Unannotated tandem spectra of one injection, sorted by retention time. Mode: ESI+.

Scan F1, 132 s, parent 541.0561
mz_array <- c(92.050, 155.811, 156.013, 157.022, 157.056, 168.974, 214.082, 232.090, 267.162, 269.141, 270.990, 271.033, 272.033, 273.033, 294.964, 317.061, 344.995, 354.165, 355.327, 363.009, 364.180, 370.200, 393.970, 395.206, 402.028, 403.078, 404.148, 411.123, 414.968, 432.001, 436.019, 455.111, 465.495, 498.149, 505.019, 507.981)
intensity_array <- c(7, 6, 32, 10, 9, 7, 8, 10, 6, 5, 5, 100, 20, 14, 7, 10, 11, 11, 7, 7, 5, 9, 10, 5, 5, 10, 5, 6, 7, 11, 5, 5, 7, 7, 5, 5)

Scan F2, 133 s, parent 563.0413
mz_array <- c(126.051, 156.007, 157.011, 181.038, 227.065, 234.122, 253.107, 263.086, 271.030, 275.085, 283.146, 292.188, 292.956, 293.014, 294.017, 295.013, 303.045, 315.009, 320.043, 326.990, 336.403, 359.004, 363.017, 389.992, 392.375, 399.425, 403.181, 406.981, 407.267, 426.209, 436.092, 439.190, 455.513, 460.221, 470.070, 492.587)
intensity_array <- c(9, 8, 7, 7, 11, 8, 8, 7, 10, 11, 7, 8, 9, 100, 7, 14, 9, 23, 7, 8, 7, 7, 10, 16, 7, 11, 11, 8, 9, 12, 11, 10, 9, 8, 7, 10)

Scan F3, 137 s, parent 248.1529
mz_array <- c(84.079, 98.987, 107.047, 112.116, 113.077, 113.114, 119.049, 120.056, 129.140, 147.046, 148.053, 155.116, 179.080, 181.063, 208.083, 210.075, 210.109, 212.177, 225.090, 226.061, 226.091, 227.142, 229.204, 236.124, 243.083, 245.036, 248.154)
intensity_array <- c(6, 4, 4, 6, 4, 5, 7, 9, 6, 9, 5, 11, 5, 5, 4, 5, 6, 7, 100, 11, 17, 7, 43, 4, 6, 4, 71)

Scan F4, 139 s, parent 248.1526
mz_array <- c(112.110, 118.085, 119.050, 129.137, 131.051, 147.045, 155.119, 156.118, 210.064, 212.177, 225.091, 226.094, 227.146, 229.203, 230.204, 240.141, 248.153)
intensity_array <- c(8, 4, 4, 5, 5, 5, 19, 4, 5, 5, 86, 13, 5, 40, 9, 6, 100)

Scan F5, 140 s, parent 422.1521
mz_array <- c(110.973, 130.048, 149.067, 153.077, 158.979, 175.072, 177.024, 187.101, 200.138, 212.019, 212.087, 215.067, 219.112, 226.098, 230.069, 230.941, 254.090, 255.095, 256.107, 266.899, 288.094, 291.117, 311.183, 332.969, 340.233, 345.207, 351.032, 351.131, 372.668, 377.046, 388.977, 391.090, 393.117, 393.465, 411.962, 422.153)
intensity_array <- c(7, 8, 7, 11, 8, 7, 8, 7, 10, 11, 12, 7, 7, 9, 6, 6, 6, 6, 14, 7, 7, 6, 10, 6, 7, 6, 9, 7, 7, 6, 6, 6, 6, 7, 8, 100)

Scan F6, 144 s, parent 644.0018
mz_array <- c(108.056, 126.052, 149.055, 174.133, 178.071, 213.105, 241.052, 249.136, 274.942, 289.051, 295.050, 307.231, 333.020, 354.969, 356.048, 379.896, 428.480, 433.955, 457.133, 467.727, 479.151, 482.946, 483.036, 519.986, 527.956, 544.764, 549.995, 563.180, 568.234, 603.237, 617.973, 618.968, 624.704, 640.937, 641.007, 642.344)
intensity_array <- c(23, 20, 14, 18, 16, 22, 20, 16, 16, 20, 15, 14, 17, 22, 19, 20, 19, 25, 29, 18, 17, 15, 22, 16, 16, 17, 15, 20, 16, 16, 20, 16, 15, 15, 100, 19)

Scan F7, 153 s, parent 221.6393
mz_array <- c(107.048, 121.064, 206.118)
intensity_array <- c(100, 6, 34)

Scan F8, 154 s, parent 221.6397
mz_array <- c(107.048, 108.054, 206.118, 207.117)
intensity_array <- c(100, 5, 42, 4)

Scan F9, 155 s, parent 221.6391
mz_array <- c(107.049, 108.052, 121.062, 206.118, 207.122)
intensity_array <- c(100, 14, 4, 69, 6)

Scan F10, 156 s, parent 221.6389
mz_array <- c(86.096, 107.049, 108.051, 121.068, 124.063, 149.058, 162.073, 180.061, 206.118, 207.122, 210.052, 220.061)
intensity_array <- c(5, 100, 21, 4, 5, 5, 7, 5, 52, 4, 7, 5)

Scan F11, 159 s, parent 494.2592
mz_array <- c(88.021, 111.073, 127.037, 155.116, 159.120, 165.048, 183.118, 188.066, 193.059, 196.103, 211.108, 240.172, 252.074, 253.088, 256.120, 260.101, 265.086, 278.879, 309.959, 324.071, 337.100, 337.201, 338.116, 354.086, 358.142, 372.980, 378.999, 387.025, 416.888, 417.225, 425.501, 450.032, 461.221, 482.105, 489.029, 494.263)
intensity_array <- c(3, 2, 2, 5, 3, 2, 2, 2, 2, 2, 2, 3, 2, 3, 3, 4, 2, 3, 2, 2, 5, 3, 3, 2, 3, 2, 3, 2, 3, 3, 3, 2, 2, 3, 2, 100)

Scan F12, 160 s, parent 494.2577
mz_array <- c(86.098, 100.074, 120.084, 129.103, 133.033, 149.051, 161.005, 181.023, 183.150, 200.140, 204.113, 214.161, 221.069, 221.136, 232.936, 246.903, 248.983, 265.081, 277.181, 288.001, 292.008, 322.980, 327.196, 337.083, 339.116, 350.189, 367.977, 385.133, 426.188, 434.223, 446.019, 454.005, 467.536, 491.218, 492.346, 494.264)
intensity_array <- c(4, 4, 6, 4, 5, 4, 6, 6, 3, 4, 3, 4, 3, 6, 4, 3, 5, 5, 4, 3, 4, 4, 3, 3, 4, 4, 4, 4, 5, 5, 4, 5, 5, 4, 5, 100)

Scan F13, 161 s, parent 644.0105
mz_array <- c(119.048, 128.955, 175.035, 182.063, 227.110, 274.950, 277.194, 286.969, 293.171, 303.965, 329.162, 350.087, 350.781, 354.004, 365.073, 368.858, 401.149, 414.061, 422.145, 426.199, 429.368, 438.992, 441.093, 446.935, 450.467, 455.040, 457.521, 488.045, 503.232, 507.016, 587.279, 602.013, 622.351, 625.295, 640.985, 644.010)
intensity_array <- c(7, 9, 9, 7, 9, 7, 7, 6, 6, 9, 10, 6, 8, 6, 13, 7, 6, 10, 12, 8, 12, 6, 10, 7, 6, 8, 7, 9, 7, 6, 9, 8, 8, 8, 7, 100)

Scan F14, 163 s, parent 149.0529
mz_array <- c(88.013, 101.987, 105.033, 118.909, 119.049, 124.033, 124.985, 130.004, 130.030, 132.003)
intensity_array <- c(60, 40, 52, 63, 63, 69, 88, 54, 100, 44)

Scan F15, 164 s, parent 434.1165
mz_array <- c(147.043, 203.113, 204.099, 221.127, 271.060, 275.170, 283.061, 284.065, 286.081, 292.205, 294.937, 295.060, 295.095, 306.761, 309.045, 309.079, 313.072, 314.074, 315.076, 323.096, 333.081, 337.071, 338.074, 343.083, 349.068, 350.080, 351.085, 361.073, 367.085, 368.083, 379.083, 380.084, 397.095, 415.100, 416.098, 434.118)
intensity_array <- c(33, 7, 15, 5, 7, 5, 100, 26, 5, 11, 5, 15, 5, 4, 5, 8, 84, 15, 5, 16, 5, 31, 8, 4, 8, 7, 6, 10, 20, 7, 19, 7, 20, 38, 7, 11)

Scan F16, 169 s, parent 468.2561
mz_array <- c(99.089, 121.057, 134.010, 142.159, 145.029, 147.043, 147.169, 164.909, 177.056, 178.060, 184.145, 204.100, 209.038, 234.112, 235.121, 248.133, 259.084, 275.046, 275.173, 277.202, 284.204, 292.201, 309.152, 322.211, 327.044, 340.971, 395.284, 412.493, 417.069, 419.044, 422.196, 433.187, 465.274, 465.735, 466.201, 468.254)
intensity_array <- c(6, 4, 4, 4, 22, 41, 4, 4, 62, 12, 5, 27, 4, 18, 9, 10, 6, 4, 10, 4, 4, 35, 5, 34, 4, 5, 4, 6, 6, 6, 5, 5, 4, 7, 8, 100)

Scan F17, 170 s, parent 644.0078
mz_array <- c(147.046, 164.071, 168.128, 173.129, 205.063, 215.087, 217.066, 219.024, 221.038, 259.954, 278.992, 312.695, 325.184, 329.067, 342.206, 352.053, 392.867, 401.141, 420.504, 432.087, 437.000, 459.123, 471.014, 491.255, 500.132, 500.962, 502.567, 526.045, 540.998, 561.979, 574.490, 595.160, 601.936, 622.024, 641.500, 644.011)
intensity_array <- c(8, 7, 8, 9, 8, 7, 7, 8, 8, 11, 10, 9, 7, 9, 10, 8, 6, 8, 12, 9, 7, 8, 8, 11, 8, 9, 9, 7, 9, 7, 7, 8, 9, 11, 8, 100)

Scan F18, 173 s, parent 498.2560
mz_array <- c(86.089, 145.030, 145.128, 174.959, 177.053, 178.059, 204.101, 219.001, 230.105, 234.120, 235.122, 237.045, 271.132, 279.152, 282.042, 304.203, 305.194, 317.177, 320.017, 322.181, 322.210, 322.963, 323.215, 328.992, 348.240, 349.231, 380.846, 388.927, 393.113, 425.068, 448.031, 449.102, 495.262, 495.300, 496.274, 498.259)
intensity_array <- c(5, 19, 4, 4, 35, 11, 8, 4, 4, 13, 9, 4, 4, 4, 4, 8, 11, 5, 5, 7, 21, 5, 4, 5, 7, 4, 4, 4, 4, 4, 4, 4, 6, 6, 8, 100)

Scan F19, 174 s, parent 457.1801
mz_array <- c(86.095, 90.060, 115.083, 122.062, 127.034, 133.094, 134.937, 164.067, 169.030, 174.034, 203.088, 207.064, 209.000, 226.919, 233.135, 241.086, 255.066, 271.051, 271.077, 290.915, 297.108, 309.077, 314.089, 324.005, 324.217, 332.097, 333.110, 371.158, 375.152, 384.221, 399.072, 422.171, 425.029, 442.243, 454.693, 455.226)
intensity_array <- c(7, 8, 9, 9, 7, 8, 7, 15, 7, 7, 6, 8, 7, 9, 6, 7, 7, 7, 9, 6, 7, 7, 21, 7, 6, 100, 14, 7, 7, 7, 9, 6, 7, 11, 6, 11)

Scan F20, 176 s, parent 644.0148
mz_array <- c(141.091, 181.044, 209.051, 216.951, 240.052, 259.835, 273.983, 279.068, 305.837, 307.956, 373.032, 384.935, 408.990, 410.956, 426.957, 463.895, 465.149, 469.081, 474.121, 475.059, 477.054, 481.131, 502.130, 511.141, 536.199, 540.817, 549.697, 552.057, 559.072, 580.788, 595.298, 596.820, 610.167, 628.881, 641.004, 644.008)
intensity_array <- c(7, 7, 8, 6, 5, 6, 6, 5, 7, 5, 5, 6, 6, 6, 6, 5, 5, 7, 6, 5, 5, 8, 7, 5, 5, 6, 11, 6, 5, 9, 6, 6, 5, 6, 9, 100)

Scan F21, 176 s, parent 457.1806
mz_array <- c(86.096, 96.002, 97.028, 136.079, 154.099, 162.088, 164.046, 164.070, 169.039, 200.083, 228.078, 252.106, 272.075, 301.956, 307.112, 314.090, 332.048, 332.098, 333.101, 362.097, 381.076, 401.721, 402.990, 413.156, 417.174, 455.105)
intensity_array <- c(7, 6, 4, 7, 8, 4, 6, 19, 4, 7, 10, 5, 7, 4, 6, 13, 6, 100, 17, 5, 4, 7, 4, 5, 4, 5)

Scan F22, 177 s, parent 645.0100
mz_array <- c(86.097, 111.077, 186.131, 197.085, 198.022, 212.085, 247.175, 281.855, 297.107, 298.091, 309.058, 312.894, 316.890, 319.056, 338.103, 343.063, 353.986, 356.182, 373.417, 378.739, 381.804, 386.651, 388.197, 397.095, 470.143, 473.068, 511.136, 523.749, 533.199, 541.182, 556.868, 570.553, 618.902, 625.402, 641.926, 645.011)
intensity_array <- c(36, 35, 43, 41, 33, 34, 28, 40, 50, 35, 31, 26, 30, 34, 26, 31, 35, 28, 29, 34, 39, 51, 45, 28, 28, 44, 44, 34, 29, 28, 53, 33, 28, 36, 29, 100)

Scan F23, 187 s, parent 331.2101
mz_array <- c(84.079, 135.004, 141.067, 149.058, 150.048, 151.040, 155.110, 165.051, 166.945, 177.020, 181.149, 185.049, 190.989, 192.978, 194.002, 203.024, 209.100, 210.103, 229.047, 248.938, 249.052, 251.087, 257.066, 265.050, 266.087, 272.222, 273.973, 284.940, 300.179, 308.953, 309.207, 312.102, 312.228, 313.180, 329.189, 331.210)
intensity_array <- c(3, 3, 4, 43, 9, 4, 4, 3, 4, 4, 6, 4, 3, 3, 3, 2, 4, 2, 3, 3, 4, 3, 4, 4, 2, 3, 3, 3, 6, 4, 4, 4, 3, 3, 12, 100)

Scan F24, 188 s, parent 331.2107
mz_array <- c(85.063, 86.095, 97.969, 105.035, 107.048, 123.091, 126.088, 133.099, 149.009, 149.060, 150.061, 177.059, 186.136, 190.102, 194.116, 205.037, 207.054, 225.121, 231.156, 236.102, 245.068, 246.080, 271.204, 279.991, 286.050, 287.090, 293.132, 295.199, 299.132, 304.106, 313.169, 315.232, 329.189, 329.237, 331.209)
intensity_array <- c(2, 4, 3, 4, 2, 2, 2, 2, 2, 23, 8, 3, 2, 2, 2, 2, 2, 2, 2, 2, 2, 3, 2, 3, 5, 3, 2, 1, 2, 3, 2, 4, 10, 2, 100)

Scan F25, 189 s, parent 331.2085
mz_array <- c(91.999, 118.088, 133.103, 143.086, 145.099, 149.059, 152.109, 153.070, 165.134, 171.094, 175.956, 190.112, 201.132, 211.103, 211.123, 213.102, 227.037, 244.106, 248.087, 249.105, 249.297, 251.134, 258.163, 261.063, 261.100, 267.102, 269.154, 271.000, 281.065, 285.151, 313.117, 329.068, 329.154, 329.195, 329.275, 331.209)
intensity_array <- c(2, 2, 2, 1, 2, 27, 1, 2, 2, 1, 2, 1, 1, 1, 1, 2, 1, 2, 2, 2, 2, 2, 1, 1, 2, 1, 2, 2, 1, 1, 1, 3, 2, 13, 1, 100)

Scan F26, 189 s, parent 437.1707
mz_array <- c(116.060, 120.014, 122.022, 125.078, 142.028, 157.074, 167.076, 179.973, 182.992, 190.040, 216.085, 239.118, 257.121, 263.144, 288.067, 299.159, 315.023, 315.940, 318.060, 318.881, 321.069, 333.054, 335.044, 335.077, 349.077, 350.164, 351.085, 359.037, 371.200, 373.067, 377.023, 378.098, 378.133, 420.148, 434.239, 437.175)
intensity_array <- c(10, 7, 9, 10, 8, 6, 6, 7, 6, 7, 7, 12, 7, 7, 9, 6, 6, 6, 8, 6, 7, 8, 7, 7, 7, 9, 8, 10, 9, 6, 8, 50, 8, 20, 6, 100)

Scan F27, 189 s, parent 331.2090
mz_array <- c(99.045, 124.075, 125.030, 132.100, 133.103, 134.922, 139.119, 141.091, 144.079, 148.042, 149.060, 150.048, 150.065, 163.084, 179.068, 206.051, 216.119, 225.042, 227.971, 234.953, 239.235, 245.080, 254.109, 259.983, 263.054, 274.108, 289.083, 291.071, 304.189, 309.134, 313.128, 313.167, 319.065, 329.149, 329.191, 331.210)
intensity_array <- c(2, 2, 3, 2, 3, 4, 3, 4, 2, 4, 42, 3, 3, 2, 2, 2, 3, 3, 2, 2, 2, 2, 3, 3, 2, 3, 3, 3, 2, 2, 3, 3, 2, 3, 18, 100)

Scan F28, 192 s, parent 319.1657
mz_array <- c(107.090, 136.074, 141.131, 148.075, 149.078, 157.019, 164.071, 166.086, 167.057, 167.092, 174.037, 176.070, 194.083, 194.982, 195.037, 195.083, 218.072, 256.104, 258.111, 264.892, 273.161, 274.098, 275.162, 284.160, 286.097, 291.142, 291.173, 301.114, 301.155, 302.095, 302.158, 304.125, 307.165, 308.016, 310.000, 319.168)
intensity_array <- c(8, 13, 7, 76, 8, 7, 7, 100, 8, 17, 9, 19, 60, 9, 9, 15, 9, 10, 17, 9, 33, 18, 9, 8, 7, 10, 32, 9, 84, 9, 17, 12, 8, 8, 10, 65)

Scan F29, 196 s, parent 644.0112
mz_array <- c(126.055, 141.095, 145.020, 187.008, 189.102, 218.085, 225.064, 258.102, 299.056, 323.085, 324.858, 337.097, 342.397, 354.931, 355.417, 423.253, 446.675, 455.514, 455.995, 463.306, 475.159, 477.171, 485.304, 537.035, 561.115, 571.468, 596.293, 617.199, 617.696, 622.025, 640.998, 641.035, 641.297, 641.507, 642.301, 644.013)
intensity_array <- c(7, 8, 10, 7, 7, 15, 7, 8, 7, 7, 8, 11, 10, 7, 7, 10, 7, 8, 10, 8, 7, 9, 9, 12, 7, 8, 7, 8, 7, 8, 10, 12, 7, 12, 12, 100)

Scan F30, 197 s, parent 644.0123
mz_array <- c(140.073, 143.110, 166.060, 168.933, 175.035, 178.059, 182.113, 215.997, 243.084, 259.047, 276.924, 296.176, 302.107, 303.174, 311.074, 321.183, 337.102, 349.091, 359.016, 361.976, 393.219, 398.089, 407.481, 409.182, 424.225, 437.321, 477.203, 525.574, 535.926, 579.093, 583.423, 584.177, 636.642, 641.185, 642.271, 644.012)
intensity_array <- c(7, 7, 7, 7, 7, 6, 7, 7, 7, 6, 7, 7, 8, 11, 6, 8, 9, 8, 7, 11, 11, 6, 6, 7, 6, 9, 6, 8, 6, 9, 6, 6, 9, 10, 8, 100)

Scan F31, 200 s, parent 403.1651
mz_array <- c(97.993, 116.973, 117.954, 121.083, 133.972, 178.089, 179.005, 221.015, 253.072, 264.151, 273.113, 299.190, 300.077, 326.183, 328.670, 331.173, 331.200, 336.950, 337.987, 340.127, 340.838, 341.143, 346.128, 347.234, 351.960, 356.990, 362.130, 363.062, 379.038, 379.185, 381.786, 382.014, 390.010, 392.745, 401.146, 403.163)
intensity_array <- c(8, 9, 8, 8, 9, 11, 8, 8, 8, 11, 13, 11, 8, 10, 8, 8, 7, 10, 6, 6, 10, 6, 9, 8, 14, 7, 8, 8, 6, 11, 9, 7, 8, 7, 7, 100)

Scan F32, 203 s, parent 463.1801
mz_array <- c(130.084, 155.089, 162.113, 178.087, 214.126, 219.069, 224.006, 245.072, 252.022, 254.136, 270.138, 271.142, 287.224, 295.931, 317.098, 318.078, 340.014, 340.875, 344.167, 361.092, 378.128, 399.071, 399.682, 403.034, 403.158, 404.134, 419.659, 431.184, 431.247, 436.041, 446.234, 446.514, 455.166, 460.193, 460.719, 461.277)
intensity_array <- c(51, 59, 80, 51, 47, 57, 61, 53, 59, 65, 96, 59, 67, 73, 49, 49, 67, 53, 80, 67, 76, 49, 86, 94, 57, 65, 55, 47, 61, 53, 69, 61, 47, 57, 100, 98)

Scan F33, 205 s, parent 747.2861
mz_array <- c(164.070, 177.034, 187.110, 241.071, 249.037, 257.121, 257.150, 279.964, 285.036, 297.210, 390.935, 398.370, 398.833, 423.093, 433.175, 433.254, 434.140, 434.174, 437.004, 442.728, 474.515, 509.882, 530.106, 550.523, 563.930, 578.847, 586.033, 607.471, 614.988, 629.218, 630.960, 644.010, 646.818, 690.295, 743.398, 745.381)
intensity_array <- c(8, 9, 8, 9, 10, 9, 10, 9, 8, 10, 11, 11, 8, 9, 100, 8, 13, 50, 9, 8, 10, 9, 9, 8, 10, 9, 10, 8, 8, 11, 8, 9, 9, 8, 11, 11)

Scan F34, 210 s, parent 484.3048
mz_array <- c(86.094, 92.112, 109.028, 128.073, 130.065, 131.037, 139.075, 158.085, 158.925, 173.102, 187.103, 187.135, 200.126, 214.156, 223.092, 243.045, 326.886, 337.147, 350.154, 360.135, 373.356, 385.074, 397.011, 414.426, 420.281, 423.230, 434.657, 440.394, 447.025, 449.119, 453.306, 456.209, 466.302, 481.247, 482.252, 484.308)
intensity_array <- c(6, 9, 7, 6, 8, 7, 6, 7, 6, 5, 6, 5, 6, 7, 6, 6, 6, 5, 7, 11, 5, 7, 5, 9, 6, 6, 7, 7, 8, 6, 7, 5, 8, 6, 7, 100)

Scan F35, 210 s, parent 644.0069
mz_array <- c(120.075, 133.085, 148.045, 174.784, 193.084, 207.105, 232.050, 285.020, 289.149, 291.953, 295.240, 334.140, 341.150, 368.009, 372.985, 382.056, 431.227, 443.208, 447.797, 451.089, 462.203, 481.133, 489.282, 492.122, 498.451, 504.230, 514.020, 515.232, 519.214, 537.007, 576.098, 585.380, 622.015, 631.742, 641.346, 644.012)
intensity_array <- c(7, 10, 7, 11, 9, 11, 9, 9, 12, 11, 10, 12, 8, 8, 11, 9, 11, 10, 10, 9, 8, 8, 9, 9, 10, 9, 11, 9, 8, 10, 9, 9, 12, 9, 9, 100)

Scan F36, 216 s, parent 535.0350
mz_array <- c(142.069, 144.084, 183.951, 188.074, 189.079, 201.964, 232.997, 278.988, 293.958, 300.997, 301.977, 302.989, 303.990, 304.982, 311.968, 319.991, 320.996, 347.984, 348.975, 349.976, 350.975, 533.044, 535.034)
intensity_array <- c(4, 4, 10, 23, 3, 7, 3, 13, 7, 4, 7, 59, 9, 3, 3, 8, 4, 4, 21, 7, 5, 10, 100)

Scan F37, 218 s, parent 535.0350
mz_array <- c(142.066, 144.084, 182.943, 183.953, 188.073, 201.959, 233.001, 278.992, 293.961, 294.950, 300.991, 301.981, 302.988, 303.987, 304.992, 311.969, 313.972, 319.991, 320.994, 346.979, 347.968, 348.975, 349.975, 350.971, 533.041, 535.035)
intensity_array <- c(2, 3, 2, 8, 23, 7, 2, 3, 5, 3, 6, 6, 45, 9, 4, 3, 2, 9, 2, 3, 5, 27, 5, 2, 11, 100)

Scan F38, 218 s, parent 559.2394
mz_array <- c(124.076, 138.091, 180.102, 181.107, 301.154, 303.173, 304.173, 557.016)
intensity_array <- c(7, 8, 100, 7, 6, 100, 24, 6)

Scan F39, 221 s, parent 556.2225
mz_array <- c(124.074, 160.207, 180.102, 215.108, 259.107, 260.109, 303.170, 304.180, 414.208, 433.151, 434.515, 471.476, 498.224, 554.217, 556.224)
intensity_array <- c(14, 4, 77, 5, 11, 4, 100, 5, 5, 4, 5, 5, 4, 4, 20)

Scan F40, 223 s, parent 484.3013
mz_array <- c(110.070, 128.114, 133.103, 135.076, 140.071, 149.061, 154.123, 157.098, 175.150, 180.088, 216.275, 242.045, 254.120, 285.112, 298.265, 309.095, 310.188, 310.883, 327.915, 331.221, 355.098, 358.868, 360.438, 369.011, 371.018, 381.119, 385.062, 389.198, 403.150, 406.272, 426.205, 436.884, 438.297, 444.972, 482.237, 484.309)
intensity_array <- c(12, 9, 8, 9, 10, 8, 9, 9, 9, 10, 9, 9, 11, 12, 13, 9, 8, 10, 9, 12, 10, 9, 9, 10, 10, 19, 10, 10, 9, 13, 9, 8, 9, 9, 8, 100)

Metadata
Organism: Homo sapiens
Instrument: impact
Study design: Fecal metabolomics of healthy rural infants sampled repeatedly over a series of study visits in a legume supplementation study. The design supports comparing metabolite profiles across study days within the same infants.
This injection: material: feces; extract: ethanol-water (9:1); clinical group: healthy; method: C18 reverse phase, ESI positive, Maxis Impact HD; time: day 2
Dataset: Malawi Legume Study
Tags: Stool, metabolomics
